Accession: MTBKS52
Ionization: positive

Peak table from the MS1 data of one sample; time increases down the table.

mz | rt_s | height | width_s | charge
111.021 | 300 | 5.2e1 | 25 | -
130.968 | 301 | 5.5e1 | 4 | -
702.165 | 302 | 2.3e1 | 4 | -
803.204 | 302 | 2.3e1 | 4 | -
331.093 | 302 | 6.3e1 | 4 | -
493.142 | 303 | 5.9e1 | 4 | -
112.018 | 303 | 1.9e1 | 7 | -
589.188 | 303 | 6.3e1 | 3 | -
543.190 | 304 | 1.3e1 | 4 | -
678.171 | 304 | 7.4e0 | 5 | -
130.972 | 305 | 6.9e1 | 7 | -
113.967 | 305 | 6.4e1 | 38 | -
110.019 | 305 | 1.7e1 | 8 | -
378.253 | 306 | 2.7e1 | 3 | -
307.103 | 306 | 5.4e1 | 5 | -
127.042 | 306 | 3.1e1 | 3 | -
111.986 | 307 | 2.2e1 | 5 | -
114.082 | 307 | 1.3e1 | 4 | -
145.929 | 308 | 1.1e1 | 5 | -
130.969 | 312 | 5.9e1 | 11 | -
433.129 | 312 | 3.7e1 | 5 | -
786.203 | 313 | 1.7e1 | 5 | -
191.149 | 314 | 3.8e1 | 3 | -
383.147 | 314 | 1.9e1 | 5 | -
105.037 | 315 | 4.2e1 | 3 | -
891.205 | 315 | 9.0e1 | 5 | -
401.162 | 316 | 5.0e1 | 4 | -
636.025 | 316 | 2.4e1 | 3 | -
867.330 | 317 | 1.3e1 | 5 | -
592.060 | 317 | 7.8e1 | 3 | -
1530.290 | 317 | 7.3e1 | 4 | 1
831.173 | 317 | 2.7e1 | 4 | -
522.256 | 318 | 8.7e1 | 6 | 1
1007.249 | 318 | 5.4e1 | 4 | -
631.097 | 318 | 1.9e1 | 3 | -
1007.276 | 318 | 5.5e1 | 4 | -
332.088 | 318 | 4.6e1 | 4 | -
588.082 | 319 | 9.1e1 | 6 | -
757.211 | 319 | 6.4e1 | 4 | -
186.965 | 319 | 2.9e1 | 4 | -
956.266 | 319 | 2.8e1 | 3 | -
515.122 | 319 | 2.8e1 | 4 | -
508.170 | 319 | 2.3e1 | 5 | -
507.119 | 321 | 7.0e1 | 6 | -
137.101 | 321 | 2.9e1 | 4 | -
112.019 | 321 | 2.0e1 | 11 | -
115.965 | 321 | 1.9e1 | 6 | -
393.186 | 322 | 9.0e1 | 5 | -
891.253 | 322 | 1.6e1 | 3 | -
151.041 | 323 | 9.1e0 | 3 | -
772.227 | 323 | 2.0e1 | 6 | -
520.240 | 324 | 6.4e1 | 4 | -
741.212 | 324 | 2.7e1 | 4 | -
835.282 | 325 | 5.4e1 | 3 | -
111.984 | 325 | 2.1e1 | 8 | -
169.977 | 325 | 1.2e1 | 3 | -
128.955 | 326 | 6.1e1 | 25 | -
177.066 | 326 | 1.5e1 | 5 | -
997.301 | 326 | 5.1e0 | 4 | -
775.230 | 326 | 3.5e1 | 4 | -
110.017 | 326 | 1.5e1 | 5 | -
145.939 | 326 | 1.2e1 | 5 | -
115.963 | 328 | 1.4e1 | 8 | -
479.122 | 329 | 2.9e1 | 4 | -
685.205 | 329 | 2.1e1 | 5 | -
112.018 | 329 | 2.1e1 | 11 | -
833.238 | 329 | 6.9e1 | 7 | -
771.248 | 329 | 5.4e1 | 5 | -
159.968 | 329 | 9.1e0 | 7 | -
141.964 | 331 | 4.4e1 | 2 | -
100.508 | 331 | 1.4e1 | 5 | -
331.084 | 331 | 1.2e2 | 6 | -
113.966 | 332 | 6.7e1 | 14 | -
830.193 | 332 | 1.9e1 | 5 | -
516.118 | 332 | 1.8e1 | 4 | -
128.954 | 332 | 5.7e1 | 10 | -
130.971 | 333 | 6.3e1 | 5 | -
800.222 | 333 | 9.1e0 | 6 | -
613.293 | 334 | 2.0e1 | 4 | -
433.242 | 335 | 5.8e1 | 4 | -
177.060 | 335 | 1.1e1 | 3 | -
271.195 | 336 | 4.0e1 | 5 | -
493.138 | 336 | 9.2e1 | 6 | -
140.000 | 337 | 1.1e1 | 4 | -
1080.734 | 337 | 8.1e0 | 5 | -
130.967 | 337 | 6.2e1 | 4 | -
661.220 | 338 | 3.2e1 | 5 | -
111.983 | 338 | 2.6e1 | 3 | -
113.969 | 339 | 6.1e1 | 4 | -
767.257 | 339 | 1.8e1 | 3 | -
491.107 | 339 | 2.5e1 | 5 | -
159.967 | 340 | 1.3e1 | 4 | -
112.014 | 341 | 2.8e1 | 3 | -
798.336 | 341 | 2.2e1 | 3 | -
155.004 | 341 | 1.6e1 | 6 | -
177.060 | 342 | 1.6e1 | 5 | -
111.521 | 342 | 1.0e1 | 4 | -
130.971 | 342 | 6.7e1 | 8 | -
111.982 | 342 | 2.3e1 | 5 | -
757.176 | 342 | 1.1e1 | 4 | -
114.077 | 344 | 1.5e1 | 3 | -
773.270 | 344 | 1.1e2 | 6 | -
711.201 | 344 | 5.3e1 | 5 | -
285.170 | 344 | 1.5e1 | 5 | -
169.983 | 345 | 2.2e1 | 7 | -
154.999 | 346 | 1.7e1 | 3 | -
258.909 | 346 | 7.1e0 | 4 | -
213.153 | 347 | 6.2e1 | 4 | -
330.073 | 348 | 4.6e1 | 5 | -
100.509 | 348 | 1.7e1 | 2 | -
580.153 | 348 | 7.4e1 | 7 | -
497.114 | 349 | 1.8e1 | 4 | -
982.903 | 351 | 7.4e1 | 4 | -
141.964 | 351 | 5.7e1 | 10 | -
1048.336 | 352 | 1.0e2 | 5 | -
110.024 | 353 | 1.7e1 | 6 | -
401.133 | 354 | 1.6e1 | 5 | -
341.145 | 356 | 4.2e1 | 8 | -
1468.578 | 357 | 2.7e1 | 4 | -
527.164 | 357 | 2.1e1 | 4 | -
145.930 | 357 | 1.2e1 | 4 | -
1049.698 | 357 | 1.1e1 | 3 | -
358.148 | 357 | 4.7e1 | 5 | -
1714.679 | 357 | 1.3e1 | 4 | -
112.016 | 358 | 3.9e1 | 5 | -
111.021 | 359 | 6.9e1 | 27 | -
141.958 | 359 | 3.5e1 | 3 | -
745.198 | 360 | 5.5e1 | 3 | -
110.016 | 362 | 2.1e1 | 4 | -
182.988 | 362 | 1.7e1 | 8 | -
110.023 | 362 | 1.6e1 | 7 | -
233.084 | 362 | 1.1e1 | 3 | -
111.019 | 363 | 7.2e1 | 6 | -
631.166 | 364 | 6.1e1 | 5 | -
186.963 | 364 | 5.4e1 | 6 | -
145.943 | 365 | 1.2e1 | 9 | -
775.216 | 365 | 9.4e1 | 5 | -
331.091 | 367 | 5.5e1 | 6 | -
671.208 | 367 | 5.0e1 | 5 | -
102.089 | 367 | 8.1e0 | 4 | -
149.032 | 368 | 1.0e1 | 3 | -
154.993 | 368 | 1.9e1 | 3 | -
100.510 | 368 | 1.8e1 | 5 | -
241.888 | 368 | 1.2e1 | 5 | -
1123.196 | 369 | 3.4e1 | 8 | -
110.017 | 369 | 2.3e1 | 4 | -
186.957 | 370 | 4.2e1 | 5 | -
143.970 | 370 | 1.4e1 | 5 | -
113.020 | 370 | 6.1e0 | 5 | -
943.335 | 370 | 8.2e0 | 6 | -
111.023 | 371 | 6.8e1 | 9 | -
112.956 | 372 | 1.6e1 | 3 | -
1212.149 | 372 | 7.1e0 | 4 | -
156.976 | 373 | 1.6e1 | 7 | -
184.992 | 373 | 1.1e1 | 5 | -
704.263 | 373 | 9.2e0 | 4 | -
115.080 | 374 | 1.5e1 | 6 | -
117.947 | 374 | 1.2e1 | 3 | -
114.973 | 375 | 1.4e1 | 5 | -
143.971 | 375 | 1.1e1 | 6 | -
100.505 | 376 | 1.2e1 | 3 | -
149.955 | 376 | 9.6e0 | 4 | -
114.076 | 376 | 9.5e0 | 3 | -
891.239 | 376 | 9.1e0 | 4 | -
179.143 | 376 | 2.5e1 | 3 | -
1127.038 | 377 | 1.2e1 | 5 | -
847.245 | 377 | 1.6e1 | 4 | -
1572.241 | 377 | 6.9e0 | 4 | -
111.986 | 379 | 2.2e1 | 3 | -
895.258 | 379 | 1.3e1 | 5 | -
896.298 | 379 | 1.2e1 | 5 | -
510.137 | 379 | 2.0e1 | 4 | -
257.237 | 379 | 1.7e1 | 4 | -
1048.372 | 380 | 3.1e1 | 5 | -
527.177 | 380 | 1.6e1 | 3 | -
430.127 | 381 | 6.1e1 | 7 | -
895.287 | 381 | 2.0e1 | 3 | -
112.958 | 381 | 1.2e1 | 4 | -
613.154 | 382 | 5.0e1 | 3 | -
115.964 | 382 | 2.1e1 | 7 | -
186.965 | 382 | 5.6e1 | 4 | -
182.993 | 382 | 2.1e1 | 4 | -
241.876 | 382 | 6.1e0 | 3 | -
670.178 | 383 | 4.5e1 | 6 | -
110.020 | 383 | 2.4e1 | 9 | -
808.397 | 384 | 9.1e0 | 3 | -
139.989 | 385 | 2.2e1 | 5 | -
114.075 | 385 | 9.5e0 | 7 | -
126.966 | 385 | 8.1e0 | 5 | -
130.971 | 386 | 7.5e1 | 7 | -
128.955 | 386 | 7.2e1 | 35 | -
796.270 | 386 | 6.0e1 | 5 | -
115.970 | 386 | 2.0e1 | 8 | -
255.217 | 386 | 5.2e1 | 4 | -
1461.686 | 386 | 2.8e1 | 5 | -
269.129 | 386 | 1.5e1 | 4 | -
557.171 | 387 | 8.7e1 | 7 | -
1310.267 | 387 | 8.0e0 | 4 | -
184.992 | 387 | 1.1e1 | 4 | -
325.115 | 388 | 1.7e1 | 4 | -
100.010 | 388 | 6.1e0 | 3 | -
925.287 | 389 | 1.5e1 | 4 | -
130.968 | 390 | 7.1e1 | 4 | -
419.099 | 391 | 7.6e1 | 6 | -
182.973 | 391 | 1.5e1 | 2 | -
111.988 | 392 | 2.7e1 | 4 | -
846.433 | 392 | 9.1e0 | 4 | -
143.964 | 393 | 1.4e1 | 4 | -
549.300 | 394 | 3.4e1 | 4 | -
111.976 | 395 | 2.3e1 | 5 | -
145.933 | 395 | 1.4e1 | 9 | -
550.319 | 395 | 1.3e1 | 4 | -
186.966 | 396 | 5.4e1 | 14 | -
115.964 | 396 | 2.6e1 | 11 | -
184.987 | 396 | 1.3e1 | 3 | -
114.970 | 396 | 1.2e1 | 5 | -
186.961 | 397 | 6.4e1 | 13 | -
128.953 | 397 | 6.2e1 | 5 | -
112.974 | 397 | 1.0e1 | 3 | -
141.963 | 398 | 6.2e1 | 15 | -
139.991 | 398 | 2.8e1 | 3 | -
114.976 | 398 | 1.2e1 | 5 | -
126.967 | 398 | 9.1e0 | 3 | -
100.014 | 398 | 7.1e0 | 7 | -
801.272 | 399 | 1.9e1 | 8 | -
139.022 | 399 | 9.1e0 | 4 | -
315.234 | 399 | 4.0e1 | 6 | -
535.305 | 399 | 1.4e1 | 5 | -
140.969 | 400 | 7.0e0 | 2 | -
802.380 | 401 | 1.0e1 | 5 | -
141.967 | 401 | 6.6e1 | 14 | -
143.965 | 401 | 1.4e1 | 4 | -
100.514 | 402 | 1.5e1 | 5 | -
133.108 | 402 | 1.0e1 | 4 | -
865.241 | 402 | 1.1e1 | 5 | -
100.014 | 402 | 7.1e0 | 7 | -
127.963 | 402 | 5.1e0 | 3 | -
139.990 | 403 | 2.0e1 | 2 | -
117.956 | 404 | 1.3e1 | 5 | -
128.954 | 404 | 8.1e1 | 17 | -
142.967 | 405 | 9.9e0 | 4 | -
186.964 | 405 | 5.7e1 | 8 | -
1137.326 | 405 | 7.1e0 | 4 | -
113.967 | 406 | 8.2e1 | 93 | -
143.960 | 406 | 1.4e1 | 4 | -
140.996 | 406 | 9.1e0 | 4 | -
114.076 | 408 | 1.3e1 | 3 | -
115.964 | 409 | 1.6e1 | 6 | -
111.518 | 409 | 1.1e1 | 5 | -
114.969 | 409 | 1.5e1 | 4 | -
100.508 | 410 | 1.8e1 | 9 | -
110.024 | 410 | 2.3e1 | 5 | -
172.985 | 410 | 6.9e0 | 5 | -
111.986 | 411 | 2.7e1 | 4 | -
982.820 | 411 | 5.1e0 | 3 | -
111.982 | 413 | 3.2e1 | 5 | -
156.990 | 414 | 1.3e1 | 10 | -
130.969 | 414 | 8.1e1 | 13 | -
110.018 | 415 | 2.3e1 | 5 | -
1463.954 | 416 | 9.1e0 | 6 | -
600.310 | 417 | 2.1e1 | 4 | -
100.507 | 417 | 2.3e1 | 6 | -
631.173 | 418 | 1.3e1 | 6 | -
111.525 | 418 | 1.1e1 | 5 | -
115.968 | 418 | 2.3e1 | 4 | -
117.957 | 418 | 1.8e1 | 4 | -
558.164 | 418 | 1.2e1 | 6 | -
186.958 | 419 | 5.6e1 | 6 | -
112.014 | 419 | 4.0e1 | 5 | -
111.020 | 420 | 1.1e2 | 56 | -
258.874 | 420 | 1.0e1 | 3 | -
111.984 | 421 | 3.0e1 | 4 | -
130.971 | 421 | 7.7e1 | 6 | -
117.937 | 421 | 8.1e0 | 6 | -
154.997 | 422 | 2.3e1 | 5 | -
172.000 | 422 | 1.9e1 | 4 | -
831.242 | 422 | 1.0e1 | 6 | -
112.016 | 423 | 4.3e1 | 4 | -
143.965 | 423 | 2.0e1 | 6 | -
111.980 | 423 | 1.9e1 | 4 | -
169.979 | 424 | 1.6e1 | 3 | -
133.098 | 426 | 1.8e1 | 6 | -
692.411 | 426 | 1.1e1 | 4 | -
712.218 | 426 | 6.9e1 | 4 | -
679.445 | 426 | 5.5e1 | 3 | -
112.021 | 427 | 3.5e1 | 4 | -
139.996 | 428 | 2.3e1 | 8 | -
178.132 | 428 | 9.1e0 | 6 | -
156.964 | 429 | 8.1e0 | 4 | -
110.018 | 429 | 3.1e1 | 6 | -
111.984 | 429 | 2.6e1 | 8 | -
360.271 | 430 | 6.7e1 | 5 | -
603.267 | 430 | 1.3e1 | 5 | -
475.338 | 431 | 1.7e1 | 4 | -
257.193 | 431 | 7.0e1 | 5 | -
235.178 | 431 | 5.1e1 | 6 | -
360.276 | 432 | 8.4e1 | 3 | -
159.124 | 432 | 7.2e1 | 4 | -
177.129 | 432 | 5.7e1 | 8 | -
660.155 | 432 | 8.2e0 | 4 | -
213.157 | 432 | 7.9e1 | 5 | -
505.354 | 432 | 7.4e1 | 4 | -
1094.521 | 432 | 3.2e1 | 6 | -
107.084 | 432 | 1.7e1 | 4 | -
149.138 | 433 | 9.9e1 | 9 | -
384.158 | 433 | 3.6e1 | 4 | -
497.145 | 434 | 1.2e2 | 8 | -
465.269 | 435 | 9.1e0 | 5 | -
315.236 | 436 | 3.2e1 | 3 | -
100.509 | 436 | 1.3e1 | 4 | -
112.964 | 436 | 2.1e1 | 12 | -
169.978 | 436 | 2.0e1 | 4 | -
141.966 | 437 | 7.1e1 | 11 | -
149.962 | 437 | 1.0e1 | 4 | -
156.972 | 438 | 1.4e1 | 6 | -
114.988 | 438 | 9.1e0 | 6 | -
115.966 | 438 | 3.0e1 | 8 | -
176.976 | 439 | 6.1e0 | 4 | -
114.971 | 440 | 1.6e1 | 8 | -
129.958 | 440 | 7.2e0 | 10 | -
465.244 | 443 | 7.9e0 | 5 | -
111.523 | 443 | 1.4e1 | 8 | -
112.017 | 444 | 5.2e1 | 9 | -
275.189 | 444 | 7.9e0 | 5 | -
282.937 | 444 | 5.1e0 | 4 | -
110.021 | 445 | 3.2e1 | 12 | -
226.188 | 445 | 4.8e1 | 8 | -
141.966 | 446 | 7.6e1 | 7 | -
130.972 | 448 | 7.5e1 | 29 | -
156.982 | 448 | 1.0e1 | 4 | -
102.090 | 450 | 6.1e0 | 12 | -
362.299 | 451 | 4.5e1 | 5 | -
325.112 | 451 | 1.4e1 | 5 | -
143.953 | 451 | 7.5e0 | 5 | -
112.513 | 451 | 6.1e0 | 5 | -
366.155 | 452 | 8.3e1 | 3 | -
719.409 | 452 | 3.3e1 | 4 | -
115.970 | 452 | 2.5e1 | 3 | -
390.165 | 452 | 8.1e0 | 3 | -
177.131 | 453 | 4.9e1 | 4 | -
367.154 | 453 | 3.4e1 | 4 | -
615.327 | 453 | 2.4e1 | 3 | -
111.525 | 453 | 1.5e1 | 6 | -
140.988 | 453 | 1.0e1 | 4 | -
148.131 | 453 | 1.0e1 | 3 | -
114.983 | 453 | 8.1e0 | 4 | -
147.121 | 454 | 8.3e1 | 3 | -
165.133 | 454 | 7.0e1 | 7 | -
169.982 | 454 | 2.1e1 | 5 | -
253.082 | 454 | 1.6e1 | 7 | -
427.182 | 454 | 6.1e0 | 6 | -
718.424 | 455 | 3.2e1 | 5 | -
123.118 | 455 | 1.6e1 | 3 | -
112.017 | 455 | 4.2e1 | 3 | -
145.943 | 455 | 1.1e1 | 4 | -
128.957 | 456 | 5.8e1 | 4 | -
154.993 | 456 | 2.1e1 | 4 | -
115.968 | 456 | 2.0e1 | 4 | -
238.068 | 457 | 7.0e1 | 2 | -
393.163 | 457 | 2.1e1 | 4 | -
267.075 | 458 | 7.7e1 | 7 | -
601.325 | 458 | 6.9e1 | 4 | -
348.281 | 458 | 6.8e1 | 5 | -
369.204 | 458 | 5.9e1 | 4 | -
105.073 | 458 | 1.8e1 | 6 | -
177.130 | 458 | 1.0e2 | 4 | -
159.123 | 458 | 8.8e1 | 5 | -
267.070 | 458 | 6.8e1 | 8 | -
713.414 | 458 | 5.4e1 | 3 | -
386.168 | 458 | 3.0e1 | 4 | -
253.086 | 458 | 2.9e1 | 4 | -
165.129 | 458 | 2.7e1 | 6 | -
150.144 | 458 | 2.2e1 | 6 | -
1099.550 | 458 | 2.1e1 | 5 | -
363.295 | 458 | 1.0e1 | 3 | -
177.135 | 459 | 1.0e2 | 5 | -
596.314 | 459 | 5.9e1 | 5 | 1
133.105 | 459 | 5.9e1 | 6 | -
111.530 | 459 | 9.1e0 | 4 | -
865.370 | 459 | 1.2e1 | 5 | -
186.961 | 460 | 4.6e1 | 8 | -
110.015 | 461 | 1.8e1 | 7 | -
111.982 | 462 | 2.3e1 | 8 | -
121.108 | 462 | 2.3e1 | 3 | -
114.077 | 462 | 9.6e0 | 4 | -
115.964 | 463 | 1.8e1 | 6 | -
119.088 | 464 | 5.8e1 | 6 | -
487.244 | 464 | 5.1e1 | 3 | -
237.157 | 464 | 1.1e2 | 6 | -
309.107 | 464 | 3.4e1 | 5 | -
121.095 | 464 | 2.4e1 | 5 | -
536.151 | 464 | 2.3e1 | 3 | -
154.998 | 465 | 2.5e1 | 5 | -
169.986 | 465 | 2.0e1 | 12 | -
111.516 | 465 | 1.3e1 | 8 | -
185.151 | 465 | 1.0e1 | 5 | -
524.250 | 465 | 3.2e1 | 6 | -
110.020 | 466 | 2.9e1 | 5 | -
101.073 | 467 | 6.1e0 | 6 | -
566.317 | 467 | 4.0e1 | 3 | -
